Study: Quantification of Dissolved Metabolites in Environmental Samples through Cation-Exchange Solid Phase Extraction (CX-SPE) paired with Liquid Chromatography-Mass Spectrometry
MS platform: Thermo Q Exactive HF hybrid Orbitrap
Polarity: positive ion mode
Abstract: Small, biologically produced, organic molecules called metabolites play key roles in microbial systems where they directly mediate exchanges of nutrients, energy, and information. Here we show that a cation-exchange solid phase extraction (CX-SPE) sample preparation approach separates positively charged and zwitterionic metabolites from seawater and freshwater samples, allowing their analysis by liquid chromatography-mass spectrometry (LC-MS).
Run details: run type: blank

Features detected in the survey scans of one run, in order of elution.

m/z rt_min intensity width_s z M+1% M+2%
578.275 2.32 7.9e4 18 - - -
505.222 2.32 5.2e4 21 - - -
122.060 2.32 3.8e4 89 - - -
183.158 2.32 3.0e4 16 - - -
121.065 2.32 2.5e4 10 - - -
257.153 2.34 1.5e5 23 - - -
253.128 2.34 1.2e5 7 - - -
336.147 2.34 1.1e5 15 - - -
422.185 2.34 1.1e5 17 - - -
246.182 2.34 8.2e4 8 - - -
156.077 2.34 8.0e4 95 - - -
461.140 2.34 5.1e4 24 - - -
506.206 2.34 4.5e4 12 - - -
252.049 2.34 3.7e4 26 - - -
107.086 2.34 2.8e4 5 - - -
188.128 2.35 1.4e5 17 - - -
89.108 2.35 8.2e4 44 - - -
125.096 2.35 4.4e4 9 - - -
233.186 2.35 4.3e4 7 - - -
215.103 2.37 2.9e4 25 - - -
391.190 2.37 2.8e4 26 - - -
385.197 2.37 2.6e4 10 - - -
656.254 2.39 9.5e4 25 - - -
143.118 2.39 4.8e4 25 - - -
505.121 2.39 2.6e4 9 - - -
315.218 2.39 2.4e4 25 - - -
229.119 2.40 5.8e4 48 - - -
401.248 2.40 3.2e4 7 - - -
345.181 2.40 2.6e4 18 - - -
141.114 2.40 2.3e4 9 - - -
111.081 2.40 2.1e4 11 - - -
339.621 2.42 9.7e4 35 - - -
198.124 2.42 8.3e4 25 - - -
292.036 2.42 8.3e4 38 - - -
166.975 2.42 6.8e4 39 - - -
503.124 2.42 6.3e4 34 - - -
474.145 2.42 3.9e4 22 - - -
252.138 2.42 3.0e4 20 - - -
261.160 2.42 2.5e4 8 - - -
467.147 2.43 3.9e4 35 - - -
